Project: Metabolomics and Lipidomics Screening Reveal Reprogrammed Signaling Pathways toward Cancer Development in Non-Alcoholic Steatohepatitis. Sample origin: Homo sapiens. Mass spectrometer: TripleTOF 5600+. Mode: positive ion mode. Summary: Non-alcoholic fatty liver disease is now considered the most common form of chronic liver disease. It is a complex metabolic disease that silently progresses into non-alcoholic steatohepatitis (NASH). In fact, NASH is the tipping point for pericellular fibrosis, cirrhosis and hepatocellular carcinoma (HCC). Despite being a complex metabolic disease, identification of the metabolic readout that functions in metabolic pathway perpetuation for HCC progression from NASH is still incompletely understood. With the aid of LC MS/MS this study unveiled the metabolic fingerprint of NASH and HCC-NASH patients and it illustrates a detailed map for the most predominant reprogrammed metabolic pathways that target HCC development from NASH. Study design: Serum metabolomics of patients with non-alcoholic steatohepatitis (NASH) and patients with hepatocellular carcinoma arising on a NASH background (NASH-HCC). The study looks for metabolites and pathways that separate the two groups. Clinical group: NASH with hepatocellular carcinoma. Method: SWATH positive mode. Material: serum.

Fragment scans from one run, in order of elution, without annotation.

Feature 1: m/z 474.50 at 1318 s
Peak m/z | Abundance
--- | ---
223.1707 | 999
279.2346 | 396
377.3431 | 522
389.3448 | 460
395.3530 | 599
411.3288 | 378
413.3431 | 536
417.3717 | 416
429.3427 | 420
431.3537 | 808
447.3483 | 977
449.3646 | 610
455.3687 | 401
463.3453 | 448
464.3686 | 364
465.3664 | 421
467.3747 | 592
469.3319 | 679

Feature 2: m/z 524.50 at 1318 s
Peak m/z | Abundance
--- | ---
391.3573 | 277
467.3883 | 252
483.3809 | 247
485.3970 | 340
499.3784 | 221
501.3918 | 878
502.3969 | 324
503.4066 | 990
504.4124 | 462
505.3296 | 497
507.3411 | 320
513.3547 | 254
515.3710 | 319
517.3876 | 424
519.3989 | 629
520.4051 | 299
521.4178 | 999
522.4226 | 552

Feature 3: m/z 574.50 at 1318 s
Peak m/z | Abundance
--- | ---
279.2328 | 366
519.4086 | 164
521.4225 | 337
539.4353 | 193
550.6292 | 170
551.3726 | 322
553.3888 | 324
554.3939 | 157
555.3517 | 304
556.3543 | 186
557.3649 | 507
558.3699 | 217
559.3879 | 673
559.4615 | 187
560.3904 | 276
561.4110 | 999
562.4149 | 392
563.4262 | 216

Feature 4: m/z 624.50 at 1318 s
Peak m/z | Abundance
--- | ---
279.2313 | 363
591.4607 | 320
601.3837 | 442
601.5013 | 351
602.3836 | 345
603.4066 | 999
604.4124 | 418
605.4209 | 812
606.4277 | 371
607.4478 | 617
609.4621 | 500
610.1852 | 318
613.4335 | 455
615.4385 | 573
617.4471 | 558
619.4048 | 617
621.4088 | 672
622.4240 | 287

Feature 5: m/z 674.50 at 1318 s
Peak m/z | Abundance
--- | ---
184.0747 | 823
650.4494 | 477
651.4577 | 999
652.4711 | 504
653.4543 | 346
655.4364 | 281
657.4113 | 334
659.4094 | 450
661.4321 | 391
662.4201 | 315
663.4474 | 704
664.4535 | 443
665.4487 | 422
667.4490 | 171
669.4026 | 228
670.5089 | 150
671.4277 | 309
672.5283 | 377

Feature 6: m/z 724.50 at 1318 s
Peak m/z | Abundance
--- | ---
184.0735 | 999
185.0761 | 111
680.4395 | 89
701.4125 | 146
701.5584 | 824
702.5577 | 474
703.5666 | 408
704.5793 | 118
706.5255 | 109
707.4828 | 162
708.4956 | 100
713.4823 | 159
715.5042 | 104
716.5494 | 275
717.4749 | 117
719.5570 | 166
720.5551 | 90
721.5176 | 109

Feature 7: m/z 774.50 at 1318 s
Peak m/z | Abundance
--- | ---
184.0727 | 349
185.0765 | 62
737.4532 | 88
756.5448 | 50
757.5502 | 52
758.5684 | 999
759.5731 | 602
760.5769 | 251
761.5807 | 91
766.5598 | 59
767.5529 | 53
770.5187 | 52

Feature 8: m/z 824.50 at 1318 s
Peak m/z | Abundance
--- | ---
184.0722 | 411
575.4993 | 136
761.4503 | 168
804.5491 | 437
805.5518 | 257
806.5642 | 900
807.5678 | 495
808.5776 | 621
809.5837 | 360
810.5599 | 182
812.5361 | 128
814.5352 | 150
815.5488 | 159
817.5392 | 135
818.5263 | 191
820.5220 | 999
821.5270 | 558
822.5332 | 377

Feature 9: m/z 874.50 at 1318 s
Peak m/z | Abundance
--- | ---
575.5034 | 999
576.5062 | 387
599.4992 | 613
600.5057 | 323
601.5139 | 763
602.5156 | 270
603.5316 | 394
851.5448 | 307
852.5314 | 307
853.5445 | 331
857.5097 | 598
858.5207 | 278
859.5344 | 331
866.5950 | 351
867.5895 | 309
870.6107 | 590
871.5859 | 431
874.4883 | 593

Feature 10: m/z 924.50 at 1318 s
Peak m/z | Abundance
--- | ---
307.2640 | 156
625.5179 | 327
626.5289 | 175
627.5384 | 264
628.5441 | 138
900.5070 | 180
901.5175 | 467
902.5399 | 333
903.5407 | 230
904.5505 | 220
910.6015 | 287
911.4437 | 184
911.5843 | 249
912.5864 | 159
913.5916 | 224
914.6501 | 999
915.6373 | 760
916.6414 | 268

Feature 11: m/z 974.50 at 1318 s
Peak m/z | Abundance
--- | ---
493.3714 | 119
505.3378 | 201
507.2869 | 350
519.4006 | 137
523.2578 | 413
525.2733 | 159
543.2319 | 206
545.2399 | 157
559.3899 | 144
952.6368 | 124
953.6245 | 117
954.6462 | 159
955.6520 | 214
956.6589 | 127
957.6208 | 228
958.6769 | 999
959.6526 | 586
960.6704 | 212

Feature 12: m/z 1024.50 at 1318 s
Peak m/z | Abundance
--- | ---
543.2278 | 250
555.3478 | 188
559.3771 | 257
561.2161 | 202
561.4140 | 337
575.3730 | 252
577.3846 | 463
591.3262 | 225
1001.6202 | 252
1002.6929 | 999
1003.1626 | 195
1003.6962 | 518
1005.5708 | 202
1007.6340 | 283
1011.5474 | 253
1018.5269 | 197
1019.6010 | 279
1020.6155 | 272

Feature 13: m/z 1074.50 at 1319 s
Peak m/z | Abundance
--- | ---
539.4217 | 426
543.2311 | 478
557.3542 | 346
561.4109 | 421
577.3721 | 432
579.4023 | 271
615.3482 | 410
1051.5875 | 297
1057.6256 | 336
1059.6016 | 316
1061.6315 | 408
1063.6210 | 707
1064.6335 | 547
1065.5280 | 297
1065.6599 | 409
1066.6630 | 280
1067.6577 | 999
1068.6342 | 459

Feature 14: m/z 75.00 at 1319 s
Peak m/z | Abundance
--- | ---
51.0216 | 45
53.0016 | 145
53.0381 | 104
58.0310 | 48
58.8668 | 73
59.0490 | 999
60.0442 | 201
61.0344 | 225
65.0382 | 67
69.0426 | 197
70.0650 | 57
72.0800 | 48

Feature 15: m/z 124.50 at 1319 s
Peak m/z | Abundance
--- | ---
58.0642 | 703
59.0484 | 880
59.0710 | 230
65.0380 | 616
67.0491 | 211
72.0810 | 281
73.0637 | 361
77.0366 | 399
79.0504 | 378
91.0510 | 323
93.0564 | 253
106.0632 | 293
107.0699 | 219
108.0810 | 205
109.0107 | 226
118.0850 | 999
121.0276 | 416
122.0944 | 412

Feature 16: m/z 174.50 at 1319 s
Peak m/z | Abundance
--- | ---
57.0707 | 89
79.0548 | 100
91.0546 | 114
93.0641 | 106
102.0918 | 136
105.0700 | 81
107.0846 | 159
117.0642 | 73
135.1039 | 100
149.0226 | 231
149.0995 | 71
152.1426 | 93
153.1258 | 68
158.0926 | 82
158.1537 | 999
159.1579 | 113
170.0974 | 79
171.1005 | 68

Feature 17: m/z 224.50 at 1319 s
Peak m/z | Abundance
--- | ---
67.0542 | 318
79.0537 | 316
81.0705 | 303
91.0537 | 332
93.0703 | 604
95.0853 | 300
107.0854 | 319
119.0858 | 217
131.0852 | 288
135.0814 | 263
149.0242 | 591
149.0974 | 230
163.1496 | 409
189.1635 | 212
197.1898 | 246
205.1600 | 999
207.1734 | 343
220.1827 | 214

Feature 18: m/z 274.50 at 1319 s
Peak m/z | Abundance
--- | ---
57.0692 | 66
67.0534 | 77
71.0857 | 44
81.0690 | 89
95.0842 | 73
109.0995 | 42
121.0277 | 43
121.1000 | 45
135.1158 | 44
149.0220 | 999
150.0255 | 96
158.1525 | 98
205.0833 | 73
251.1989 | 65
256.3002 | 72
263.2369 | 44
270.2766 | 516
271.2806 | 158

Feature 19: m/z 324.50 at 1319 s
Peak m/z | Abundance
--- | ---
57.0700 | 151
95.0856 | 139
121.1005 | 173
139.1113 | 135
185.1187 | 313
239.2377 | 314
241.1809 | 220
263.2340 | 106
279.2364 | 145
297.2753 | 121
304.3067 | 129
305.2504 | 142
312.3644 | 603
313.2762 | 999
313.3640 | 144
314.2810 | 279
315.2562 | 286
316.2618 | 111

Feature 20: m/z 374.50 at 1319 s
Peak m/z | Abundance
--- | ---
81.0710 | 232
95.0858 | 230
133.1003 | 257
149.0239 | 999
277.1444 | 335
319.2955 | 292
340.3593 | 256
343.2648 | 260
351.3075 | 239
353.2676 | 816
354.3198 | 570
357.2874 | 356
359.2948 | 274
361.2994 | 387
363.3172 | 502
369.2429 | 254
369.3485 | 568
370.3508 | 307

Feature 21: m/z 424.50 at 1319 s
Peak m/z | Abundance
--- | ---
149.0228 | 440
377.3395 | 268
384.0751 | 312
385.3070 | 301
387.3250 | 873
388.3265 | 306
389.3393 | 295
391.3156 | 286
401.3283 | 370
403.3327 | 591
405.3353 | 999
406.3375 | 313
407.3159 | 315
411.3261 | 580
413.3380 | 394
415.3261 | 311
417.3298 | 527
421.3337 | 393

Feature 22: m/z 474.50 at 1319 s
Peak m/z | Abundance
--- | ---
223.1678 | 999
279.2296 | 480
377.3384 | 638
389.3379 | 532
395.3494 | 674
411.3227 | 451
413.3410 | 628
417.3660 | 443
429.3327 | 480
431.3494 | 942
433.3628 | 436
447.3449 | 983
449.3600 | 765
455.3631 | 452
463.3475 | 479
465.3593 | 563
467.3712 | 699
469.3256 | 701

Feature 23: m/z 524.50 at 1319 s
Peak m/z | Abundance
--- | ---
281.2444 | 191
391.3538 | 337
467.3855 | 247
483.3795 | 223
485.3940 | 294
501.3904 | 735
502.3927 | 324
503.4039 | 999
504.4092 | 440
505.3261 | 425
507.3422 | 247
513.3557 | 217
515.3740 | 304
517.3859 | 385
519.3990 | 537
520.4030 | 225
521.4162 | 932
522.4199 | 502

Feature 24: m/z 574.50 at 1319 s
Peak m/z | Abundance
--- | ---
279.2322 | 328
503.4092 | 324
519.4052 | 304
521.4198 | 797
522.4250 | 318
537.4172 | 259
539.4312 | 459
550.6283 | 196
551.3712 | 336
553.3867 | 376
555.3535 | 234
557.3615 | 487
558.3678 | 223
559.3870 | 701
560.3943 | 239
561.4116 | 999
562.4164 | 404
563.4254 | 255

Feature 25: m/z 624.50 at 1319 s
Peak m/z | Abundance
--- | ---
279.2314 | 356
601.3872 | 698
601.5076 | 369
603.4064 | 999
604.4138 | 465
605.4229 | 874
606.4234 | 423
607.4470 | 619
609.4568 | 556
610.1826 | 387
611.4467 | 398
613.4379 | 445
614.4243 | 421
615.4430 | 524
617.4548 | 447
619.4017 | 881
620.4170 | 449
621.4125 | 609

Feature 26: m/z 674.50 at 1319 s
Peak m/z | Abundance
--- | ---
184.0737 | 782
650.4493 | 468
651.4567 | 999
652.4611 | 460
653.4493 | 388
657.3884 | 275
659.4180 | 401
660.4324 | 188
661.4161 | 326
661.5110 | 195
662.4214 | 214
663.4402 | 835
664.4497 | 418
665.4398 | 551
666.4464 | 188
667.4155 | 300
669.4011 | 184
672.5199 | 351

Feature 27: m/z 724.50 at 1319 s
Peak m/z | Abundance
--- | ---
184.0726 | 999
701.4058 | 89
701.5566 | 777
702.5570 | 413
703.5685 | 361
704.5742 | 163
705.4625 | 128
707.4796 | 132
709.5007 | 135
713.4573 | 117
714.4533 | 94
715.4775 | 111
716.5455 | 234
717.5306 | 158
718.5336 | 91
719.4655 | 100
719.5631 | 153
721.4911 | 119

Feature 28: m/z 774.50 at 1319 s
Peak m/z | Abundance
--- | ---
184.0720 | 347
185.0757 | 70
737.4464 | 83
738.4510 | 44
756.5377 | 61
757.5584 | 62
758.5645 | 999
759.5698 | 563
760.5719 | 231
761.5776 | 83
766.5524 | 55
767.5545 | 62
768.5442 | 43
770.5114 | 43

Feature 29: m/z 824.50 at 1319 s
Peak m/z | Abundance
--- | ---
184.0739 | 489
575.5033 | 230
801.5455 | 185
803.4974 | 171
804.5561 | 501
805.5538 | 328
806.5681 | 999
807.5728 | 597
808.5835 | 762
809.5900 | 391
810.5887 | 236
811.5199 | 236
815.5555 | 168
816.5563 | 169
818.5413 | 216
820.5256 | 964
821.5294 | 635
822.5351 | 400

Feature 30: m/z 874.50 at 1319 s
Peak m/z | Abundance
--- | ---
575.5029 | 877
576.5059 | 305
599.5034 | 645
601.5153 | 587
603.5264 | 455
851.5545 | 640
852.5367 | 438
853.5345 | 568
854.5264 | 350
855.5648 | 457
857.5208 | 806
858.5134 | 315
859.5416 | 415
861.5575 | 315
866.5711 | 444
870.6041 | 823
871.6068 | 489
874.4936 | 999

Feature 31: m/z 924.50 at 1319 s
Peak m/z | Abundance
--- | ---
625.5176 | 216
627.5309 | 169
901.5256 | 656
902.5189 | 314
903.5277 | 251
907.5259 | 192
908.5278 | 156
910.6238 | 266
911.4545 | 434
912.4570 | 227
913.5793 | 191
914.6439 | 999
915.6408 | 629
916.6581 | 231
917.6389 | 157
919.4758 | 157
919.6273 | 178
924.5086 | 227

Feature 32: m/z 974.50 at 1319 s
Peak m/z | Abundance
--- | ---
507.2753 | 159
523.2517 | 155
527.2527 | 109
543.2300 | 235
545.2275 | 230
952.5632 | 130
953.5928 | 161
954.6232 | 199
955.6334 | 153
957.6179 | 165
958.6613 | 999
959.6642 | 394
961.4786 | 215
963.6069 | 184
964.6858 | 119
965.6379 | 207
968.6432 | 119
970.6043 | 125

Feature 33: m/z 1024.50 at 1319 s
Peak m/z | Abundance
--- | ---
541.3833 | 303
543.2162 | 336
561.4116 | 310
577.3789 | 364
1000.6985 | 254
1002.6725 | 999
1003.1848 | 263
1003.6852 | 545
1007.6717 | 344
1009.6196 | 441
1012.6641 | 379
1013.6302 | 361
1019.5720 | 284
1019.6661 | 231
1020.5992 | 300
1021.5637 | 240
1022.6324 | 310
1022.7581 | 310

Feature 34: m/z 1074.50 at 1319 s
Peak m/z | Abundance
--- | ---
543.2147 | 281
561.4094 | 432
615.3450 | 269
635.3071 | 211
1050.7181 | 231
1051.5212 | 247
1052.5608 | 215
1053.6619 | 208
1061.6293 | 352
1062.6068 | 272
1063.6252 | 569
1064.6350 | 417
1065.6938 | 354
1066.6241 | 259
1067.6321 | 999
1068.6239 | 402
1068.6982 | 266
1072.7643 | 217

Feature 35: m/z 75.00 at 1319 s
Peak m/z | Abundance
--- | ---
50.0123 | 41
51.0222 | 59
53.0002 | 168
53.0374 | 126
57.0691 | 52
58.0277 | 44
58.0611 | 56
59.0478 | 999
60.0419 | 203
61.0308 | 118
65.0371 | 63
69.0435 | 378
73.0613 | 41

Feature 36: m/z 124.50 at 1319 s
Peak m/z | Abundance
--- | ---
55.0546 | 187
58.0647 | 617
59.0501 | 670
59.0727 | 186
65.0393 | 419
70.0663 | 200
73.0650 | 383
77.0379 | 372
91.0559 | 232
106.0683 | 192
107.0711 | 238
108.0816 | 422
109.0118 | 199
118.0869 | 999
120.0827 | 200
121.0262 | 396
121.0937 | 196
122.0961 | 364

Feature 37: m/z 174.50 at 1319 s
Peak m/z | Abundance
--- | ---
55.0543 | 73
57.0686 | 78
73.0642 | 93
79.0526 | 95
81.0692 | 78
91.0521 | 78
93.0640 | 120
102.0891 | 160
107.0831 | 97
132.0785 | 70
135.1122 | 105
149.0239 | 242
151.1081 | 75
152.1456 | 74
158.0967 | 114
158.1543 | 999
159.1576 | 169
170.0940 | 105

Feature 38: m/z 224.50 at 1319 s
Peak m/z | Abundance
--- | ---
55.0540 | 203
67.0545 | 371
79.0544 | 242
81.0700 | 360
93.0702 | 446
95.0846 | 299
107.0839 | 216
119.0841 | 242
121.1008 | 252
135.0811 | 250
145.1023 | 211
149.0231 | 870
163.1482 | 342
205.1579 | 999
207.1717 | 311
217.1092 | 255
219.1747 | 270
220.1832 | 350

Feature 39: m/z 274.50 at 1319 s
Peak m/z | Abundance
--- | ---
57.0687 | 75
67.0526 | 59
71.0841 | 46
81.0678 | 74
95.0838 | 71
121.0997 | 46
149.0211 | 999
150.0253 | 102
158.1521 | 104
205.0847 | 66
251.1988 | 50
256.2991 | 48
263.2361 | 43
270.2767 | 636
271.2792 | 180

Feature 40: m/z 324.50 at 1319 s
Peak m/z | Abundance
--- | ---
57.0688 | 121
71.0840 | 101
81.0697 | 98
95.0842 | 127
121.0992 | 120
139.1096 | 133
185.1149 | 235
239.2354 | 317
241.1788 | 174
279.2312 | 105
297.2766 | 128
304.2994 | 106
312.3618 | 358
313.2711 | 999
313.3650 | 106
314.2726 | 230
315.2467 | 262
319.2758 | 120

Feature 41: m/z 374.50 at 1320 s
Peak m/z | Abundance
--- | ---
109.0993 | 248
147.1168 | 231
149.0237 | 999
277.1443 | 358
319.2950 | 254
337.3155 | 323
343.2662 | 260
347.2923 | 275
353.2646 | 734
354.3357 | 644
355.2626 | 249
357.1584 | 227
357.2884 | 394
361.2727 | 297
363.3124 | 767
369.2466 | 264
369.3521 | 811
370.3529 | 313

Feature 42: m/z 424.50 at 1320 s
Peak m/z | Abundance
--- | ---
171.1370 | 411
375.3186 | 305
384.0795 | 328
385.3109 | 322
387.3264 | 982
388.3295 | 317
389.3379 | 374
401.3365 | 338
403.3346 | 813
405.3350 | 999
406.3376 | 326
407.3217 | 321
411.3240 | 707
413.3399 | 498
415.3404 | 316
417.3423 | 504
419.3273 | 354
421.3292 | 376

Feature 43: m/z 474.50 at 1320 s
Peak m/z | Abundance
--- | ---
223.1671 | 999
279.2287 | 331
377.3402 | 422
389.3371 | 379
395.3497 | 445
411.3256 | 351
413.3384 | 450
429.3367 | 427
431.3498 | 740
433.3621 | 328
447.3455 | 906
448.3495 | 336
449.3599 | 551
457.3608 | 316
463.3458 | 394
465.3597 | 465
467.3737 | 476
469.3275 | 662

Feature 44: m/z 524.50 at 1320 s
Peak m/z | Abundance
--- | ---
281.2458 | 216
391.3556 | 354
467.3856 | 272
483.3814 | 204
485.3964 | 313
501.3899 | 679
502.3959 | 274
503.4057 | 999
504.4093 | 448
505.3259 | 358
507.3396 | 190
513.3535 | 197
515.3699 | 216
517.3831 | 338
519.3984 | 513
520.4033 | 253
521.4165 | 982
522.4207 | 511

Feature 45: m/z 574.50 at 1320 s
Peak m/z | Abundance
--- | ---
279.2316 | 309
519.4050 | 154
521.4182 | 319
522.4202 | 150
539.4312 | 177
550.6295 | 168
551.3716 | 357
553.3853 | 372
554.3947 | 150
555.3513 | 309
557.3624 | 493
558.3641 | 211
559.3850 | 607
559.4645 | 150
560.3891 | 219
561.4122 | 999
562.4158 | 406
563.4265 | 239

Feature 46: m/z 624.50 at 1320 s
Peak m/z | Abundance
--- | ---
279.2328 | 447
601.3898 | 728
603.4087 | 999
604.4128 | 469
605.4176 | 969
606.4244 | 396
607.4542 | 558
608.4546 | 379
609.4622 | 551
610.1868 | 435
611.4594 | 442
613.4347 | 476
614.4312 | 436
615.3454 | 369
615.4437 | 523
617.4570 | 430
619.4032 | 819
621.4138 | 600

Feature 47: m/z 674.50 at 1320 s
Peak m/z | Abundance
--- | ---
184.0743 | 859
607.3953 | 152
650.4427 | 488
651.4592 | 999
652.4594 | 501
653.4501 | 332
655.4154 | 185
657.3913 | 338
659.4166 | 395
661.4132 | 404
661.5049 | 191
663.4457 | 857
664.4531 | 432
665.4373 | 379
667.4386 | 201
669.4065 | 271
671.4206 | 362
672.5283 | 418

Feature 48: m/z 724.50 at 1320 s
Peak m/z | Abundance
--- | ---
184.0728 | 999
185.0767 | 98
701.5569 | 790
702.5586 | 432
703.5682 | 348
704.5684 | 169
705.4922 | 98
707.4619 | 140
711.4941 | 94
713.4911 | 83
714.4667 | 89
715.4855 | 185
716.5513 | 223
717.5341 | 170
718.5349 | 108
719.5632 | 156
720.5338 | 93
721.4853 | 118

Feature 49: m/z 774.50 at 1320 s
Peak m/z | Abundance
--- | ---
184.0713 | 355
185.0753 | 58
737.4510 | 86
738.4476 | 44
756.5413 | 79
757.6115 | 41
758.5651 | 999
759.5687 | 648
760.5748 | 274
761.5772 | 99
765.5188 | 49
766.5622 | 51
767.5543 | 60
768.5345 | 52
770.5240 | 62
771.5284 | 50

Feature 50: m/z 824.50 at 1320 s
Peak m/z | Abundance
--- | ---
184.0737 | 394
575.5042 | 160
761.4562 | 184
803.4951 | 190
804.5441 | 423
805.5472 | 296
806.5721 | 894
807.5720 | 540
808.5840 | 625
809.5802 | 316
810.5687 | 201
811.5305 | 194
815.5335 | 193
817.5579 | 173
819.5485 | 160
820.5280 | 999
821.5292 | 575
822.5357 | 446

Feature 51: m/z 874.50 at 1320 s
Peak m/z | Abundance
--- | ---
575.5065 | 699
599.5027 | 600
601.5203 | 548
602.5228 | 286
603.5317 | 356
851.5485 | 570
852.5474 | 331
853.5371 | 516
855.5500 | 481
857.5290 | 782
858.5345 | 354
859.5448 | 267
861.5549 | 260
866.5839 | 367
870.6194 | 999
871.6074 | 722
872.5919 | 268
874.4937 | 974

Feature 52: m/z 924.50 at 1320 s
Peak m/z | Abundance
--- | ---
900.5013 | 165
901.5110 | 699
902.5208 | 347
903.5206 | 196
904.5762 | 153
907.5381 | 164
909.5432 | 198
910.5479 | 139
911.4583 | 513
911.6103 | 127
912.4383 | 197
913.4786 | 212
914.6360 | 999
915.6440 | 569
916.6377 | 197
920.5881 | 136
921.4767 | 268
924.5134 | 248

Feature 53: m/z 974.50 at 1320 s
Peak m/z | Abundance
--- | ---
507.2811 | 220
523.2635 | 209
524.2633 | 139
545.2425 | 207
941.6280 | 138
950.6816 | 123
954.6401 | 217
955.6301 | 131
956.5937 | 146
957.6124 | 214
958.6611 | 999
959.6605 | 684
960.6560 | 306
961.6533 | 135
963.6786 | 132
968.6360 | 237
969.5850 | 143
970.6359 | 124

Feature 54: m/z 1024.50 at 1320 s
Peak m/z | Abundance
--- | ---
539.4317 | 530
553.3779 | 423
559.3882 | 448
561.4052 | 488
577.3866 | 654
1001.6111 | 387
1002.6959 | 999
1003.6993 | 653
1005.6832 | 468
1007.6461 | 673
1008.6615 | 378
1009.6139 | 368
1011.6212 | 574
1012.5891 | 398
1016.5725 | 441
1017.5668 | 462
1020.5802 | 411
1022.7091 | 392

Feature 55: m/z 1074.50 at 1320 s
Peak m/z | Abundance
--- | ---
521.4160 | 374
539.4267 | 803
543.2460 | 382
556.4517 | 354
557.3644 | 367
559.3802 | 603
561.4059 | 999
562.4140 | 344
575.3752 | 366
577.3901 | 881
578.3893 | 424
615.3402 | 473
1062.6664 | 402
1065.6809 | 639
1066.7012 | 351
1067.6611 | 719
1069.6930 | 395
1070.6731 | 350

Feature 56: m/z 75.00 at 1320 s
Peak m/z | Abundance
--- | ---
51.0217 | 79
53.0011 | 180
53.0382 | 94
55.0541 | 43
59.0493 | 999
60.0449 | 246
60.0804 | 60
61.0341 | 217
69.0433 | 156
70.0639 | 41
72.0790 | 65

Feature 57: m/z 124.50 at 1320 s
Peak m/z | Abundance
--- | ---
58.0642 | 740
59.0483 | 946
65.0381 | 445
72.0810 | 241
73.0630 | 475
77.0379 | 334
79.0516 | 298
91.0521 | 309
93.0573 | 268
106.0631 | 227
107.0732 | 317
108.0785 | 545
109.0112 | 266
118.0858 | 999
120.0805 | 215
121.0291 | 445
121.0881 | 222
122.0951 | 566

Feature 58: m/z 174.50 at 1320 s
Peak m/z | Abundance
--- | ---
55.0534 | 96
73.0640 | 101
91.0515 | 74
93.0661 | 95
102.0891 | 158
107.0838 | 100
127.0573 | 81
135.1070 | 91
149.0242 | 241
152.1437 | 75
156.0784 | 94
158.0961 | 151
158.1547 | 999
161.1049 | 75
162.1066 | 83
163.0414 | 89
163.1284 | 121
170.0994 | 115

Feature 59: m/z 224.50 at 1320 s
Peak m/z | Abundance
--- | ---
67.0535 | 322
79.0534 | 280
81.0686 | 346
91.0537 | 268
93.0680 | 480
95.0842 | 267
107.0843 | 236
121.0985 | 254
131.0824 | 206
133.0993 | 223
135.1144 | 219
149.0212 | 785
149.0938 | 205
159.0649 | 217
163.1465 | 493
205.1571 | 999
207.1710 | 302
220.1775 | 329

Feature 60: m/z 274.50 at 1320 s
Peak m/z | Abundance
--- | ---
57.0694 | 95
67.0539 | 82
71.0851 | 63
81.0690 | 92
95.0851 | 93
121.1003 | 42
123.1161 | 44
135.1161 | 61
149.0227 | 999
150.0257 | 110
158.1528 | 135
205.0859 | 55
251.1987 | 62
256.2984 | 70
263.2367 | 59
265.2530 | 43
270.2794 | 754
271.2826 | 227

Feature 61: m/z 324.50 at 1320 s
Peak m/z | Abundance
--- | ---
57.0696 | 151
81.0685 | 141
95.0849 | 160
121.1015 | 139
139.1118 | 167
185.1169 | 262
239.2344 | 289
241.1798 | 293
270.2785 | 167
279.2324 | 150
281.2440 | 135
291.2356 | 122
304.3000 | 114
312.3630 | 318
313.2719 | 999
313.3651 | 140
314.2784 | 250
315.2534 | 312

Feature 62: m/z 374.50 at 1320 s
Peak m/z | Abundance
--- | ---
81.0702 | 196
95.0866 | 210
109.1026 | 184
123.1169 | 182
135.1196 | 199
149.0239 | 999
319.2977 | 355
336.3259 | 222
337.3073 | 313
343.2614 | 246
353.2660 | 222
354.3293 | 453
357.2836 | 191
361.2743 | 246
363.3163 | 516
369.3487 | 578
370.3365 | 181
371.3183 | 194

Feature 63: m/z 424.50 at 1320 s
Peak m/z | Abundance
--- | ---
149.0223 | 374
171.1370 | 739
384.0789 | 339
385.3091 | 367
387.3257 | 916
388.3304 | 318
389.3344 | 394
401.3326 | 321
403.3455 | 677
405.3344 | 999
407.3218 | 317
411.3247 | 715
412.3276 | 318
413.3356 | 427
415.3333 | 377
417.3376 | 409
419.3284 | 345
421.3313 | 456

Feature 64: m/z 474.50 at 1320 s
Peak m/z | Abundance
--- | ---
223.1696 | 999
279.2318 | 372
377.3407 | 490
389.3403 | 458
395.3495 | 525
411.3255 | 382
413.3401 | 449
429.3401 | 426
431.3520 | 713
433.3643 | 378
447.3462 | 978
449.3612 | 661
461.3537 | 429
463.3541 | 401
464.3655 | 369
465.3628 | 436
467.3742 | 538
469.3275 | 557

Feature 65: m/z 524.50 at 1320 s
Peak m/z | Abundance
--- | ---
223.1672 | 183
281.2456 | 195
391.3550 | 385
467.3871 | 260
483.3797 | 196
485.3959 | 349
501.3890 | 650
502.3948 | 260
503.4042 | 936
504.4118 | 421
505.3261 | 326
507.3466 | 199
515.3708 | 264
517.3839 | 328
519.3979 | 500
520.4043 | 202
521.4156 | 999
522.4190 | 526

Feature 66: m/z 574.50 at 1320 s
Peak m/z | Abundance
--- | ---
279.2307 | 317
521.4186 | 250
539.4315 | 158
550.6292 | 169
551.3690 | 365
552.3782 | 142
553.3854 | 378
554.3880 | 178
555.3575 | 279
557.3620 | 508
558.3651 | 233
559.3839 | 572
559.4638 | 178
560.3935 | 233
561.4118 | 999
562.4150 | 413
563.4252 | 233
565.4456 | 145

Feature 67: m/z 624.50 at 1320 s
Peak m/z | Abundance
--- | ---
279.2311 | 429
601.3878 | 632
603.4044 | 999
604.4171 | 548
605.4180 | 855
606.4269 | 412
607.4490 | 568
609.4561 | 565
611.4508 | 438
613.4274 | 371
614.4227 | 390
615.3392 | 456
615.4473 | 458
617.4594 | 611
618.4475 | 335
619.4011 | 758
620.4042 | 352
621.4150 | 561

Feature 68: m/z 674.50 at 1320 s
Peak m/z | Abundance
--- | ---
184.0732 | 753
650.4467 | 565
651.4550 | 999
652.4593 | 547
653.4589 | 305
655.4147 | 279
657.4024 | 337
659.4279 | 307
660.4234 | 223
661.4315 | 272
661.5046 | 213
662.4163 | 218
663.4473 | 827
664.4482 | 464
665.4335 | 433
666.4447 | 220
671.4328 | 346
672.5173 | 438

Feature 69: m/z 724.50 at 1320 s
Peak m/z | Abundance
--- | ---
184.0720 | 999
185.0754 | 104
701.4239 | 108
701.5544 | 900
702.5583 | 442
703.5687 | 375
704.5685 | 217
705.5053 | 177
706.5279 | 74
707.4761 | 142
708.4596 | 73
709.4918 | 136
715.4592 | 171
716.5430 | 211
717.5410 | 107
718.5393 | 79
719.5599 | 163
721.4916 | 117

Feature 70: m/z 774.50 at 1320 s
Peak m/z | Abundance
--- | ---
184.0715 | 350
185.0739 | 51
737.4469 | 82
756.5473 | 68
757.5731 | 75
758.5659 | 999
759.5699 | 647
760.5746 | 253
761.5740 | 90
766.5588 | 52
767.5496 | 74
770.5207 | 59

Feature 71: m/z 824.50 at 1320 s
Peak m/z | Abundance
--- | ---
184.0729 | 435
575.5073 | 226
761.4459 | 208
801.5780 | 155
802.5378 | 152
804.5547 | 443
805.5553 | 340
806.5699 | 988
807.5739 | 558
808.5850 | 716
809.5880 | 370
811.5161 | 156
815.5519 | 219
817.5556 | 176
818.5152 | 151
820.5276 | 999
821.5292 | 558
822.5408 | 427

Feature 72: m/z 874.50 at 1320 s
Peak m/z | Abundance
--- | ---
298.9902 | 304
575.5033 | 646
576.5031 | 264
599.5009 | 503
601.5172 | 481
603.5264 | 376
851.5462 | 557
852.5446 | 473
853.5527 | 364
855.5846 | 268
856.5522 | 275
857.5157 | 673
858.5216 | 438
859.5228 | 415
870.6086 | 999
871.6139 | 589
872.5883 | 418
874.4952 | 793

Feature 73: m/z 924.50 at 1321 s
Peak m/z | Abundance
--- | ---
627.5342 | 134
901.5089 | 492
902.5261 | 387
903.5323 | 210
904.5538 | 171
905.5983 | 133
907.5361 | 169
909.5458 | 156
910.6024 | 288
911.4467 | 588
912.4478 | 313
913.5840 | 290
914.6343 | 999
915.6435 | 571
916.6400 | 229
919.5095 | 245
922.6096 | 155
924.5052 | 195

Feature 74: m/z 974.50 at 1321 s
Peak m/z | Abundance
--- | ---
505.3264 | 182
507.2841 | 317
523.2493 | 462
529.2656 | 140
543.2228 | 202
545.2363 | 194
561.4011 | 174
953.5759 | 193
954.6224 | 265
957.6467 | 290
958.6602 | 999
959.6594 | 606
960.6754 | 330
963.4706 | 184
963.6161 | 223
965.6512 | 174
970.6481 | 189
971.6174 | 219
